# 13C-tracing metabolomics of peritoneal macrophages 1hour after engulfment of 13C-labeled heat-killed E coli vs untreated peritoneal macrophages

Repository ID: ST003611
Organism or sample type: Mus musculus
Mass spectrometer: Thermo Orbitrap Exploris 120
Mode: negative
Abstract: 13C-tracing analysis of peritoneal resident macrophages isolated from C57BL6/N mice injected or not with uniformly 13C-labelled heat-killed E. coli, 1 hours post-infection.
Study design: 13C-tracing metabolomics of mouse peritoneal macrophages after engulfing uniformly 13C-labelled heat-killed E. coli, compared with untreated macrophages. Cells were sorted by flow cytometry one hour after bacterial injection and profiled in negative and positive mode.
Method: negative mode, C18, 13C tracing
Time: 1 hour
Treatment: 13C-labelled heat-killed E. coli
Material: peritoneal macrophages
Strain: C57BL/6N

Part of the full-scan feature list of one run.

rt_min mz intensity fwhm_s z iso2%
1.80 433.172 1.3e5 5 - -
1.80 376.125 1.1e5 4 - -
1.80 524.235 1.0e5 1 - -
1.80 225.150 1.0e5 2 - -
1.80 194.049 9.7e4 3 - -
1.80 363.166 8.8e5 2 1 -
1.80 277.051 7.3e5 6 - -
1.80 319.176 7.1e5 3 1 -
1.80 302.073 6.2e5 5 - -
1.80 89.024 4.7e5 10 - -
1.80 315.109 2.9e5 7 - -
1.80 300.044 2.6e5 4 - -
1.80 137.061 1.7e5 9 - -
1.80 283.104 1.7e5 2 - -
1.80 116.930 1.6e5 2 - -
1.80 394.172 1.6e5 4 - -
1.80 423.143 1.4e5 4 - -
1.80 437.159 1.2e5 3 - -
1.81 337.178 8.5e5 1 - -
1.81 195.103 7.4e5 3 - -
1.81 450.198 5.9e5 2 - -
1.81 675.363 5.5e5 1 - -
1.81 336.175 5.1e5 1 - -
1.81 423.179 4.4e5 2 - -
1.81 406.136 3.8e5 2 - -
1.81 334.168 3.4e5 1 - -
1.81 335.673 3.2e5 1 - -
1.81 335.171 3.1e5 2 - -
1.81 505.138 2.8e5 2 - -
1.81 353.137 2.8e5 2 - -
1.81 201.150 2.4e5 3 - -
1.81 291.145 2.3e5 6 - -
1.81 464.177 2.3e5 5 - -
1.81 673.357 2.3e5 1 - -
1.81 464.214 2.2e5 2 - -
1.81 377.022 1.8e5 3 - -
1.81 320.099 1.7e5 2 - -
1.81 281.088 1.5e5 5 - -
1.81 349.106 1.3e5 3 - -
1.81 173.082 1.3e5 15 - -
1.81 118.918 1.2e5 2 - -
1.81 256.236 1.2e5 5 - -
1.81 356.016 1.0e5 3 - -
1.81 392.120 9.8e4 5 - -
1.81 125.061 9.1e4 3 - -
1.81 300.098 7.0e5 5 - -
1.81 227.093 6.0e5 6 - -
1.81 249.153 5.5e5 1 - -
1.81 318.980 4.7e5 1 - -
1.81 339.003 4.4e5 5 - -
1.81 362.970 4.1e5 1 - -
1.81 273.171 3.6e5 2 - -
1.81 389.145 3.5e5 4 - -
1.81 380.156 2.6e5 2 - -
1.81 177.092 2.4e5 3 - -
1.81 73.029 2.1e5 9 - -
1.81 450.162 2.0e5 4 - -
1.81 301.041 1.9e5 5 - -
1.81 276.054 1.9e5 5 - -
1.81 71.014 1.8e5 9 - -
1.81 545.261 1.3e5 3 - -
1.81 113.024 1.3e5 7 - -
1.81 444.142 1.3e5 4 - -
1.81 165.092 1.3e5 3 - -
1.81 307.065 1.1e5 4 - -
1.81 381.048 1.1e5 2 - -
1.82 305.161 9.2e5 5 - -
1.82 228.161 5.9e5 2 - -
1.82 286.083 4.2e5 6 1 -
1.82 379.117 2.2e5 3 - -
1.82 325.148 2.1e5 1 - -
1.82 267.073 1.8e5 3 - -
1.82 659.350 1.5e5 1 - -
1.82 161.046 1.4e5 13 - -
1.82 293.124 1.4e5 2 - -
1.82 351.122 1.4e5 7 - -
1.82 349.150 1.4e5 5 - -
1.82 313.148 1.3e5 3 - -
1.82 445.172 1.1e5 6 - -
1.82 330.676 7.7e5 2 - -
1.82 267.124 6.3e5 7 - -
1.82 662.360 3.3e5 2 - -
1.82 508.240 3.1e5 3 - -
1.82 329.171 2.9e5 2 - -
1.82 329.673 2.7e5 1 - -
1.82 438.198 2.2e5 2 - -
1.82 111.045 2.0e5 11 - -
1.82 153.056 1.8e5 7 - -
1.82 563.180 1.5e5 2 - -
1.82 449.239 1.4e5 5 - -
1.82 93.001 1.3e5 5 - -
1.82 328.167 1.2e5 2 - -
1.82 522.256 1.1e5 2 - -
1.83 155.071 8.8e5 7 - -
1.83 221.067 8.7e5 5 - -
1.83 445.245 8.5e5 2 1 -
1.83 401.182 8.2e5 9 1 -
1.83 403.161 3.5e5 6 - -
1.83 447.134 3.1e5 1 - -
1.83 481.221 2.6e5 2 - -
1.83 401.145 1.8e5 6 - -
1.83 327.666 1.7e5 1 - -
1.83 307.140 1.7e5 3 - -
1.83 421.208 1.5e5 5 - -
1.83 135.044 1.5e5 3 - -
1.83 435.224 1.3e5 3 - -
1.83 269.176 1.1e5 3 - -
1.83 433.208 5.2e5 8 1 -
1.83 389.218 4.2e5 10 - -
1.83 321.156 2.9e5 3 - -
1.83 146.025 2.7e5 4 - -
1.83 461.203 2.5e5 6 - -
1.83 301.103 1.7e5 6 - -
1.83 420.151 1.6e5 6 - -
1.83 447.260 1.6e5 5 - -
1.83 306.164 1.5e5 6 - -
1.83 522.219 1.5e5 3 - -
1.83 566.282 1.5e5 2 - -
1.83 242.148 1.4e5 4 - -
1.83 327.109 1.3e5 7 - -
1.83 283.119 9.5e5 6 1 -
1.83 371.171 8.2e5 11 - -
1.83 429.177 7.7e5 2 1 -
1.83 247.155 5.3e5 2 - -
1.83 596.220 4.5e5 2 - -
1.83 368.977 4.2e5 1 - -
1.83 121.030 4.0e5 5 - -
1.83 171.066 3.3e5 3 - -
1.83 353.161 3.1e5 6 - -
1.83 633.150 3.0e5 1 - -
1.83 415.161 2.8e5 7 - -
1.83 139.076 2.5e5 7 - -
1.83 377.218 2.0e5 6 - -
1.83 189.077 1.9e5 1 - -
1.83 297.098 1.6e5 9 - -
1.83 268.127 1.5e5 1 - -
1.83 494.224 1.5e5 4 - -
1.83 409.163 1.5e5 5 - -
1.83 531.118 1.2e5 1 - -
1.83 421.163 1.1e5 4 - -
1.83 517.229 1.1e5 3 - -
1.84 357.156 9.5e5 7 1 -
1.84 295.119 8.4e5 3 - -
1.84 129.092 7.1e5 9 - -
1.84 412.966 6.3e5 2 - -
1.84 269.140 5.3e5 8 - -
1.84 503.286 3.2e5 2 - -
1.84 327.164 3.1e5 4 - -
1.84 331.213 2.6e5 2 - -
1.84 339.164 2.3e5 2 - -
1.84 345.050 1.7e5 8 - -
1.84 209.082 1.6e5 9 - -
1.84 156.991 1.6e5 9 - -
1.84 127.001 9.2e5 16 - -
1.84 99.045 9.0e5 8 - -
1.84 327.145 8.0e5 6 - -
1.84 363.202 7.0e5 4 1 -
1.84 299.113 6.7e5 6 - -
1.84 341.161 6.3e5 9 1 -
1.84 445.208 5.2e5 8 - -
1.84 433.244 4.8e5 3 - -
1.84 145.051 3.9e5 8 - -
1.84 355.140 3.6e5 7 - -
1.84 341.124 2.2e5 6 - -
1.84 436.183 1.7e5 6 - -
1.84 379.197 1.5e5 4 - -
1.84 478.193 1.5e5 5 - -
1.84 237.113 1.4e5 6 - -
1.84 344.180 1.4e5 3 - -
1.84 568.362 1.4e5 4 - -
1.84 421.244 1.2e5 4 - -
1.84 452.177 1.2e5 6 - -
1.84 261.985 1.1e5 70 - -
1.84 517.302 1.1e5 3 - -
1.84 233.176 1.1e5 1 - -
1.84 418.172 1.0e5 2 - -
1.85 419.192 3.8e5 9 - -
1.85 225.077 3.3e5 6 - -
1.85 195.066 3.2e5 3 - -
1.85 475.219 2.9e5 6 - -
1.85 385.151 2.7e5 8 - -
1.85 419.229 2.6e5 16 - -
1.85 182.989 2.5e5 6 - -
1.85 209.118 2.3e5 4 - -
1.85 559.276 2.2e5 4 - -
1.85 492.209 2.0e5 6 - -
1.85 459.187 2.0e5 6 - -
1.85 434.167 1.9e5 7 - -
1.85 460.227 1.6e5 6 - -
1.85 496.240 1.5e5 2 - -
1.85 407.192 1.4e5 4 - -
1.85 135.045 1.3e5 1 - -
1.85 441.177 1.1e5 3 - -
1.85 387.166 9.3e5 6 1 -
1.85 297.135 8.8e5 5 1 -
1.85 113.061 4.6e5 10 - -
1.85 339.145 4.4e5 6 - -
1.85 320.190 4.3e5 1 - -
1.85 151.076 2.6e5 6 - -
1.85 405.177 2.5e5 9 - -
